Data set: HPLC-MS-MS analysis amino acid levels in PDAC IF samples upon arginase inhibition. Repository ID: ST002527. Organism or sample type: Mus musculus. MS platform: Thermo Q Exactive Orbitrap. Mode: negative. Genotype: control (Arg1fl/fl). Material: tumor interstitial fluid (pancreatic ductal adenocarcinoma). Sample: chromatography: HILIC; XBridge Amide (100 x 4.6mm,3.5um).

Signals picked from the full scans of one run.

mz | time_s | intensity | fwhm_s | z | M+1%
119.0307 | 152 | 2.6e4 | 56 | - | -
232.9792 | 152 | 1.8e4 | 141 | - | -
127.9966 | 152 | 1.7e4 | 166 | - | -
169.8776 | 154 | 7.5e4 | 14 | - | -
141.0126 | 156 | 6.9e4 | 67 | - | -
156.9855 | 156 | 3.9e4 | 11 | - | -
166.8354 | 159 | 1.9e4 | 42 | - | -
156.9378 | 159 | 1.6e4 | 56 | - | -
73.0296 | 160 | 4.7e5 | 8 | - | -
158.9120 | 160 | 1.8e5 | 194 | - | -
89.0020 | 160 | 1.6e4 | 54 | - | -
105.0192 | 162 | 5.2e4 | 8 | - | -
114.9207 | 162 | 1.8e4 | 33 | - | -
286.9120 | 163 | 1.8e5 | 185 | - | -
195.9058 | 163 | 4.5e4 | 73 | - | -
167.8777 | 165 | 9.0e4 | 197 | - | -
272.8831 | 165 | 3.9e4 | 171 | - | -
418.0173 | 165 | 2.1e4 | 102 | - | -
73.0296 | 166 | 4.8e5 | 9 | - | -
96.9697 | 166 | 8.4e4 | 188 | - | -
105.0192 | 166 | 4.6e4 | 6 | - | -
209.9342 | 168 | 6.9e4 | 188 | - | -
305.0822 | 168 | 3.5e4 | 11 | - | -
99.0086 | 168 | 2.1e4 | 33 | - | -
87.0202 | 168 | 1.8e4 | 194 | - | -
83.0254 | 170 | 4.0e5 | 28 | - | -
141.0633 | 170 | 2.6e4 | 11 | - | -
141.9237 | 173 | 1.5e4 | 166 | - | -
194.9059 | 174 | 2.7e5 | 180 | - | -
160.9115 | 174 | 1.8e5 | 197 | - | -
105.0192 | 174 | 5.3e4 | 6 | - | -
171.8743 | 174 | 2.8e4 | 203 | - | -
191.8583 | 174 | 1.8e4 | 36 | - | -
169.8777 | 176 | 6.8e4 | 34 | - | -
162.8426 | 176 | 5.2e4 | 43 | - | -
156.9845 | 176 | 4.2e4 | 25 | - | -
398.0320 | 176 | 2.6e4 | 138 | - | -
175.0014 | 177 | 9.3e4 | 191 | - | -
140.6682 | 177 | 2.3e4 | 23 | - | -
99.0085 | 177 | 2.0e4 | 9 | - | -
84.0288 | 177 | 1.5e4 | 188 | - | -
61.0202 | 179 | 4.2e4 | 14 | - | -
65.0162 | 179 | 1.7e4 | 15 | - | -
121.0296 | 182 | 4.8e5 | 25 | - | -
132.9545 | 182 | 6.0e4 | 193 | - | -
213.0559 | 182 | 3.1e4 | 11 | - | -
130.9573 | 183 | 1.6e5 | 193 | - | -
118.9270 | 187 | 1.8e4 | 68 | - | -
241.0305 | 188 | 1.3e5 | 50 | - | -
243.0276 | 188 | 4.5e4 | 57 | - | -
60.0196 | 188 | 3.6e4 | 30 | - | -
277.0071 | 188 | 3.5e4 | 20 | - | -
119.0315 | 188 | 2.3e4 | 20 | - | -
134.8905 | 188 | 1.8e4 | 20 | - | -
174.0037 | 188 | 1.6e4 | 161 | - | -
156.9842 | 190 | 4.5e4 | 23 | - | -
279.0044 | 190 | 2.1e4 | 54 | - | -
283.1092 | 190 | 1.7e4 | 9 | - | -
489.2777 | 191 | 5.7e5 | 13 | 1 | 28
238.9939 | 191 | 7.6e4 | 213 | - | -
144.9649 | 191 | 5.0e4 | 11 | - | -
156.9855 | 191 | 3.2e4 | 19 | - | -
199.1341 | 191 | 1.7e4 | 17 | - | -
91.0218 | 193 | 8.4e4 | 6 | - | -
339.3273 | 193 | 2.0e4 | 14 | - | -
337.3114 | 193 | 1.8e4 | 15 | - | -
173.1184 | 193 | 1.6e4 | 17 | - | -
298.9431 | 194 | 2.0e5 | 11 | - | -
459.2940 | 194 | 5.0e4 | 11 | 1 | 32
119.0306 | 194 | 2.6e4 | 23 | - | -
367.3586 | 194 | 2.2e4 | 8 | - | -
140.9734 | 194 | 1.7e4 | 12 | - | -
473.2831 | 196 | 3.1e5 | 21 | - | -
265.1081 | 196 | 2.0e5 | 12 | 1 | 15
316.0178 | 196 | 1.7e5 | 13 | - | -
361.2024 | 196 | 1.3e5 | 11 | 1 | 23
347.1868 | 196 | 1.2e5 | 12 | 1 | 22
461.2101 | 196 | 4.4e4 | 11 | - | -
409.2785 | 196 | 3.5e4 | 9 | - | -
479.3203 | 196 | 3.0e4 | 6 | - | -
279.1240 | 196 | 2.9e4 | 11 | - | -
463.2893 | 196 | 2.8e4 | 6 | - | -
423.2939 | 196 | 2.3e4 | 8 | - | -
475.2887 | 196 | 2.2e4 | 8 | - | -
192.0667 | 196 | 1.6e4 | 31 | - | -
271.2277 | 196 | 1.6e4 | 19 | - | -
227.1654 | 196 | 1.6e4 | 56 | - | -
421.2270 | 197 | 6.8e5 | 13 | 1 | 21
265.0749 | 197 | 5.8e5 | 31 | - | -
321.2108 | 197 | 1.6e5 | 13 | 1 | 18
367.2318 | 197 | 9.8e4 | 13 | - | -
261.1861 | 197 | 9.7e4 | 18 | - | -
165.0332 | 197 | 4.1e4 | 8 | - | -
395.2643 | 197 | 3.7e4 | 6 | - | -
318.0135 | 197 | 3.7e4 | 11 | - | -
365.2371 | 197 | 3.0e4 | 11 | - | -
185.1184 | 197 | 2.2e4 | 12 | - | -
275.2015 | 197 | 1.9e4 | 8 | - | -
169.0871 | 197 | 1.5e4 | 23 | - | -
449.2549 | 197 | 1.5e4 | 6 | - | -
179.0383 | 199 | 4.8e5 | 217 | 1 | 5
167.0715 | 199 | 8.2e4 | 15 | - | -
138.9876 | 199 | 5.0e4 | 23 | - | -
227.0590 | 199 | 3.5e4 | 13 | - | -
217.0116 | 199 | 2.7e4 | 19 | - | -
313.0596 | 199 | 2.3e4 | 6 | - | -
159.1028 | 199 | 1.7e4 | 115 | - | -
241.0567 | 201 | 6.4e5 | 15 | - | -
119.0171 | 201 | 6.1e5 | 61 | - | -
166.0406 | 201 | 5.5e5 | 16 | 1 | 7
91.0222 | 201 | 4.1e5 | 13 | - | -
149.0097 | 201 | 3.9e5 | 16 | - | -
225.0621 | 201 | 3.8e5 | 16 | - | -
307.1952 | 201 | 2.2e5 | 18 | 1 | 15
489.3951 | 201 | 1.8e5 | 11 | 1 | 31
224.0276 | 201 | 1.6e5 | 26 | - | -
225.0253 | 201 | 1.4e5 | 13 | - | -
351.2214 | 201 | 1.2e5 | 12 | - | -
473.4003 | 201 | 9.7e4 | 12 | 1 | 42
107.9562 | 201 | 8.9e4 | 11 | - | -
301.0517 | 201 | 6.1e4 | 27 | - | -
215.0149 | 201 | 5.5e4 | 20 | - | -
264.8909 | 201 | 5.3e4 | 9 | - | -
487.3798 | 201 | 4.4e4 | 9 | - | -
120.0166 | 201 | 4.3e4 | 20 | - | -
310.8383 | 201 | 3.5e4 | 9 | - | -
150.0092 | 201 | 3.1e4 | 11 | - | -
317.0723 | 201 | 2.6e4 | 8 | - | -
303.0488 | 201 | 1.9e4 | 20 | - | -
114.9208 | 201 | 1.8e4 | 16 | - | -
266.8886 | 202 | 7.6e4 | 12 | - | -
85.0299 | 202 | 6.3e4 | 219 | - | -
299.0723 | 202 | 4.0e4 | 10 | - | -
165.0341 | 202 | 3.6e4 | 11 | - | -
213.8799 | 202 | 2.7e4 | 8 | - | -
459.3272 | 202 | 2.2e4 | 6 | - | -
337.2058 | 204 | 3.4e5 | 13 | 1 | 15
279.1636 | 204 | 2.9e5 | 13 | - | -
148.9526 | 204 | 2.4e5 | 10 | - | -
255.8223 | 204 | 2.4e5 | 9 | - | -
232.1788 | 204 | 2.3e5 | 18 | - | -
257.8192 | 204 | 2.3e5 | 10 | - | -
381.2319 | 204 | 1.5e5 | 15 | - | -
300.0686 | 204 | 1.5e5 | 10 | - | -
153.8687 | 204 | 1.3e5 | 20 | - | -
323.1900 | 204 | 1.1e5 | 15 | - | -
158.9117 | 204 | 9.7e4 | 16 | - | -
159.9393 | 204 | 9.1e4 | 33 | - | -
100.9460 | 204 | 8.8e4 | 7 | - | -
155.8658 | 204 | 8.2e4 | 17 | - | -
162.8426 | 204 | 8.1e4 | 9 | - | -
259.8163 | 204 | 7.6e4 | 9 | - | -
266.9968 | 204 | 6.9e4 | 12 | - | -
178.8434 | 204 | 5.7e4 | 10 | - | -
157.0871 | 204 | 4.2e4 | 21 | - | -
439.2736 | 204 | 2.9e4 | 8 | - | -
158.9392 | 205 | 6.0e5 | 29 | - | -
135.8948 | 205 | 4.4e5 | 10 | - | -
443.2474 | 205 | 3.8e5 | 10 | 1 | 36
229.0176 | 205 | 3.5e5 | 10 | - | -
98.9490 | 205 | 2.5e5 | 9 | - | -
417.2112 | 205 | 2.5e5 | 16 | - | -
396.2479 | 205 | 2.3e5 | 18 | 1 | 20
132.9003 | 205 | 2.0e5 | 15 | - | -
259.0994 | 205 | 1.7e5 | 9 | - | -
137.8920 | 205 | 1.5e5 | 10 | - | -
335.0597 | 205 | 1.3e5 | 12 | - | -
105.9894 | 205 | 1.1e5 | 9 | - | -
423.1626 | 205 | 1.1e5 | 10 | - | -
277.0526 | 205 | 7.6e4 | 9 | - | -
403.1951 | 205 | 6.8e4 | 7 | - | -
278.9159 | 205 | 6.2e4 | 7 | - | -
447.0647 | 205 | 5.9e4 | 9 | - | -
267.0906 | 205 | 5.6e4 | 21 | - | -
164.8398 | 205 | 5.4e4 | 10 | - | -
354.2190 | 205 | 4.3e4 | 9 | - | -
220.9413 | 205 | 3.9e4 | 12 | - | -
258.1032 | 205 | 3.6e4 | 7 | - | -
411.2431 | 205 | 3.1e4 | 11 | - | -
197.8080 | 206 | 3.5e5 | 13 | - | -
199.8051 | 206 | 1.9e5 | 10 | - | -
215.0021 | 206 | 1.5e5 | 17 | - | -
474.2858 | 206 | 1.1e5 | 16 | - | -
217.0177 | 206 | 6.2e4 | 9 | - | -
397.2270 | 208 | 3.0e5 | 13 | - | -
421.3104 | 208 | 2.3e5 | 10 | - | -
245.0838 | 208 | 2.3e5 | 11 | - | -
195.8110 | 208 | 2.2e5 | 13 | - | -
377.0713 | 208 | 2.2e5 | 14 | - | -
457.2257 | 208 | 2.2e5 | 9 | - | -
418.2154 | 208 | 1.6e5 | 6 | - | -
183.0110 | 208 | 1.4e5 | 13 | - | -
337.1846 | 208 | 1.4e5 | 13 | - | -
409.1474 | 208 | 1.2e5 | 13 | - | -
339.9786 | 208 | 1.2e5 | 10 | - | -
393.1734 | 208 | 9.2e4 | 6 | - | -
60.0198 | 208 | 9.0e4 | 13 | - | -
218.9971 | 208 | 7.2e4 | 13 | - | -
399.1178 | 208 | 7.2e4 | 7 | - | -
160.8421 | 208 | 5.9e4 | 10 | - | -
77.7941 | 208 | 4.1e4 | 9 | - | -
96.9590 | 208 | 4.0e4 | 10 | - | -
417.2848 | 209 | 5.9e5 | 13 | - | -
445.3542 | 209 | 5.2e5 | 11 | 1 | 33
315.1369 | 209 | 4.2e5 | 10 | - | -
417.5519 | 209 | 4.0e5 | 13 | - | -
249.1498 | 209 | 3.9e5 | 10 | 1 | 15
323.1688 | 209 | 2.0e5 | 14 | - | -
172.9580 | 209 | 1.9e5 | 17 | - | -
431.3379 | 209 | 1.8e5 | 14 | - | -
427.1888 | 209 | 1.5e5 | 9 | - | -
160.9355 | 209 | 1.4e5 | 27 | - | -
387.0987 | 209 | 1.2e5 | 13 | - | -
396.3493 | 209 | 9.5e4 | 15 | - | -
367.3600 | 209 | 9.3e4 | 11 | - | -
311.9747 | 209 | 6.7e4 | 9 | - | -
395.1311 | 209 | 5.9e4 | 6 | - | -
172.0982 | 209 | 5.4e4 | 13 | - | -
417.3600 | 211 | 5.5e5 | 11 | - | -
393.2511 | 211 | 2.5e5 | 11 | - | -
60.0155 | 211 | 2.2e5 | 13 | - | -
204.9812 | 211 | 2.0e5 | 13 | - | -
417.4259 | 211 | 1.5e5 | 10 | - | -
105.0193 | 211 | 8.6e4 | 36 | - | -
114.9342 | 211 | 8.3e4 | 13 | - | -
325.3114 | 211 | 6.7e4 | 10 | - | -
213.0228 | 211 | 6.4e4 | 11 | - | -
179.0562 | 211 | 6.0e4 | 24 | - | -
166.0229 | 211 | 5.3e4 | 9 | - | -
437.2908 | 212 | 3.2e5 | 11 | 1 | 35
439.2459 | 212 | 1.9e5 | 8 | - | -
459.3335 | 212 | 1.7e5 | 10 | - | -
98.3213 | 212 | 1.4e5 | 14 | - | -
104.5834 | 212 | 1.4e5 | 11 | - | -
205.0718 | 212 | 1.0e5 | 6 | - | -
377.1975 | 212 | 1.0e5 | 13 | - | -
371.0674 | 212 | 9.7e4 | 11 | - | -
219.0873 | 212 | 8.1e4 | 13 | - | -
289.1655 | 212 | 7.5e4 | 8 | - | -
129.0922 | 212 | 6.6e4 | 9 | - | -
163.0612 | 212 | 4.9e4 | 11 | - | -
363.3276 | 213 | 6.9e5 | 10 | 1 | 28
203.0021 | 213 | 5.8e5 | 14 | - | -
104.3325 | 213 | 5.6e5 | 11 | - | -
233.1547 | 213 | 5.2e5 | 15 | 1 | 17
361.1885 | 213 | 4.9e5 | 10 | 1 | 19
379.2625 | 213 | 4.5e5 | 10 | 1 | 24
301.1660 | 213 | 2.6e5 | 11 | - | -
309.1529 | 213 | 2.0e5 | 15 | - | -
212.9794 | 213 | 2.0e5 | 11 | - | -
437.2425 | 213 | 1.9e5 | 7 | - | -
401.3276 | 213 | 1.9e5 | 15 | - | -
390.2399 | 213 | 1.8e5 | 10 | - | -
79.9568 | 213 | 1.7e5 | 10 | - | -
463.2907 | 213 | 1.6e5 | 8 | - | -
339.3270 | 213 | 1.4e5 | 8 | - | -
373.2955 | 213 | 1.4e5 | 10 | - | -
221.1549 | 213 | 1.2e5 | 11 | - | -
295.1378 | 213 | 1.2e5 | 7 | - | -
100.7370 | 213 | 1.1e5 | 10 | - | -
247.1703 | 213 | 1.0e5 | 10 | - | -
96.0091 | 213 | 6.9e4 | 13 | - | -
359.2962 | 215 | 6.8e5 | 10 | 1 | 24
437.3044 | 215 | 6.2e5 | 8 | - | -
335.2960 | 215 | 5.3e5 | 11 | - | -
311.2962 | 215 | 4.4e5 | 11 | 1 | 23
97.3246 | 215 | 4.4e5 | 10 | - | -
252.0734 | 215 | 4.4e5 | 8 | - | -
69.0095 | 215 | 3.8e5 | 261 | - | -
461.3482 | 215 | 3.8e5 | 8 | - | -
337.3120 | 215 | 3.8e5 | 8 | - | -
168.9895 | 215 | 3.7e5 | 10 | - | -
389.5012 | 215 | 3.1e5 | 5 | - | -
357.2808 | 215 | 2.8e5 | 11 | - | -
333.2801 | 215 | 2.2e5 | 14 | - | -
120.0699 | 215 | 2.0e5 | 20 | - | -
94.9251 | 215 | 1.8e5 | 18 | - | -
425.2105 | 215 | 1.8e5 | 13 | - | -
439.3026 | 215 | 1.8e5 | 11 | - | -
390.1003 | 215 | 1.3e5 | 13 | - | -
117.9287 | 215 | 1.2e5 | 18 | - | -
393.4917 | 215 | 1.1e5 | 5 | - | -
97.5755 | 215 | 9.3e4 | 8 | - | -
275.1499 | 215 | 8.0e4 | 8 | - | -
298.0471 | 215 | 6.9e4 | 11 | - | -
187.0072 | 216 | 6.7e5 | 10 | - | -
456.2033 | 216 | 6.7e5 | 10 | 1 | 22
109.0294 | 216 | 4.1e5 | 10 | - | -
355.2646 | 216 | 2.4e5 | 8 | - | -
251.1292 | 216 | 2.3e5 | 11 | - | -
297.0476 | 216 | 2.3e5 | 32 | - | -
429.1956 | 216 | 2.2e5 | 17 | - | -
459.2026 | 216 | 2.2e5 | 11 | - | -
412.2741 | 216 | 1.9e5 | 11 | - | -
245.0128 | 216 | 1.7e5 | 15 | - | -
297.2801 | 216 | 1.7e5 | 7 | - | -
223.1340 | 216 | 1.5e5 | 14 | - | -
189.9857 | 216 | 1.5e5 | 14 | - | -
122.0249 | 216 | 1.1e5 | 13 | - | -
289.1935 | 216 | 1.0e5 | 7 | - | -
62.0213 | 216 | 9.2e4 | 415 | - | -
191.0563 | 216 | 9.2e4 | 11 | - | -
234.9756 | 216 | 8.5e4 | 31 | - | -
115.0765 | 216 | 7.8e4 | 21 | - | -
299.0263 | 216 | 7.2e4 | 18 | - | -
279.1268 | 216 | 6.7e4 | 8 | - | -
137.0245 | 216 | 6.5e4 | 32 | - | -
381.2416 | 218 | 4.9e5 | 15 | - | -
403.2714 | 218 | 4.1e5 | 11 | - | -
295.2648 | 218 | 3.3e5 | 14 | - | -
209.0819 | 218 | 1.8e5 | 13 | - | -
402.2138 | 218 | 1.8e5 | 14 | - | -
333.1264 | 218 | 9.7e4 | 13 | - | -
239.0770 | 218 | 7.1e4 | 24 | - | -
70.8177 | 219 | 1.0e5 | 14 | - | -
285.0074 | 219 | 8.6e4 | 8 | - | -
341.2697 | 220 | 4.7e5 | 13 | - | -
385.2365 | 220 | 4.5e5 | 17 | 1 | 43
343.2857 | 220 | 3.7e5 | 15 | - | -
217.0524 | 220 | 3.2e5 | 15 | - | -
378.2138 | 220 | 2.1e5 | 14 | - | -
291.2321 | 220 | 2.0e5 | 11 | - | -
75.8101 | 220 | 1.9e5 | 14 | - | -
447.1354 | 220 | 1.6e5 | 13 | - | -
324.2545 | 220 | 1.2e5 | 15 | - | -
162.9826 | 220 | 1.1e5 | 11 | - | -
223.0824 | 220 | 1.1e5 | 37 | - | -
165.0559 | 220 | 9.6e4 | 17 | - | -
363.2100 | 222 | 6.0e5 | 13 | 1 | 24
317.2251 | 222 | 4.7e5 | 10 | 1 | 23
439.2832 | 222 | 3.6e5 | 10 | - | -
469.3118 | 222 | 3.5e5 | 11 | - | -
363.2516 | 222 | 3.5e5 | 15 | - | -
69.8099 | 222 | 3.1e5 | 13 | - | -
399.2217 | 222 | 3.0e5 | 14 | - | -
255.6619 | 222 | 2.4e5 | 8 | - | -
315.0651 | 222 | 2.2e5 | 10 | - | -
70.3138 | 222 | 1.9e5 | 13 | - | -
379.2519 | 222 | 1.9e5 | 11 | - | -
449.3489 | 222 | 1.8e5 | 11 | - | -
437.2683 | 222 | 1.5e5 | 11 | - | -
173.9909 | 222 | 1.5e5 | 11 | - | -
93.0342 | 222 | 1.5e5 | 8 | - | -
230.9970 | 222 | 1.4e5 | 10 | - | -
417.2682 | 222 | 1.3e5 | 10 | - | -
377.1655 | 222 | 1.2e5 | 10 | - | -
309.2709 | 222 | 1.0e5 | 10 | - | -
382.2445 | 222 | 9.5e4 | 11 | - | -
396.2474 | 222 | 8.8e4 | 7 | - | -
325.2175 | 222 | 8.6e4 | 10 | - | -
362.9989 | 222 | 7.8e4 | 6 | - | -
69.4225 | 222 | 7.5e4 | 6 | - | -
361.2363 | 223 | 6.2e5 | 13 | 1 | 34
252.0102 | 223 | 4.8e5 | 14 | - | -
375.2209 | 223 | 4.3e5 | 13 | 1 | 32
465.1685 | 223 | 3.6e5 | 11 | 1 | 30
257.1418 | 223 | 3.5e5 | 7 | - | -
377.2374 | 223 | 3.5e5 | 15 | - | -
108.9019 | 223 | 3.1e5 | 20 | - | -
339.2549 | 223 | 3.0e5 | 13 | - | -
463.3277 | 223 | 2.6e5 | 11 | - | -
333.0894 | 223 | 2.6e5 | 7 | - | -
448.1742 | 223 | 2.5e5 | 10 | - | -
110.8990 | 223 | 2.4e5 | 18 | - | -
254.3847 | 223 | 2.0e5 | 11 | - | -
256.2476 | 223 | 1.9e5 | 8 | - | -
293.0162 | 223 | 1.7e5 | 10 | - | -
79.9575 | 223 | 1.6e5 | 8 | - | -
230.0126 | 223 | 1.2e5 | 8 | - | -
291.0193 | 223 | 1.2e5 | 7 | - | -
66.7086 | 223 | 1.2e5 | 11 | - | -
405.2856 | 223 | 1.1e5 | 13 | - | -
423.2528 | 223 | 1.1e5 | 10 | - | -
239.0325 | 223 | 1.1e5 | 16 | - | -
293.2064 | 223 | 1.1e5 | 18 | - | -
327.2533 | 223 | 1.0e5 | 14 | - | -
265.2165 | 223 | 8.4e4 | 11 | - | -
63.8097 | 225 | 5.6e5 | 11 | - | -
255.1216 | 225 | 4.6e5 | 13 | 1 | 20
361.0016 | 225 | 4.2e5 | 8 | - | -
165.0194 | 225 | 4.2e5 | 233 | - | -
489.2127 | 225 | 3.6e5 | 14 | 1 | 37
431.2203 | 225 | 3.0e5 | 8 | - | -
239.1291 | 225 | 3.0e5 | 11 | - | -
193.0871 | 225 | 2.8e5 | 13 | - | -
256.2224 | 225 | 2.7e5 | 8 | - | -
351.1949 | 225 | 2.6e5 | 11 | - | -
267.1140 | 225 | 2.3e5 | 11 | - | -
255.2071 | 225 | 2.2e5 | 10 | - | -
298.2385 | 225 | 2.2e5 | 11 | - | -
313.2385 | 225 | 2.1e5 | 10 | - | -
255.2841 | 225 | 1.6e5 | 8 | - | -
130.9573 | 225 | 1.5e5 | 11 | - | -
322.2391 | 225 | 1.3e5 | 8 | - | -
187.0976 | 225 | 1.2e5 | 25 | - | -
468.2371 | 225 | 1.1e5 | 7 | - | -
355.3219 | 225 | 9.6e4 | 8 | - | -
346.2602 | 225 | 8.5e4 | 10 | - | -
64.0605 | 225 | 7.7e4 | 10 | - | -
236.0962 | 226 | 4.3e5 | 10 | - | -
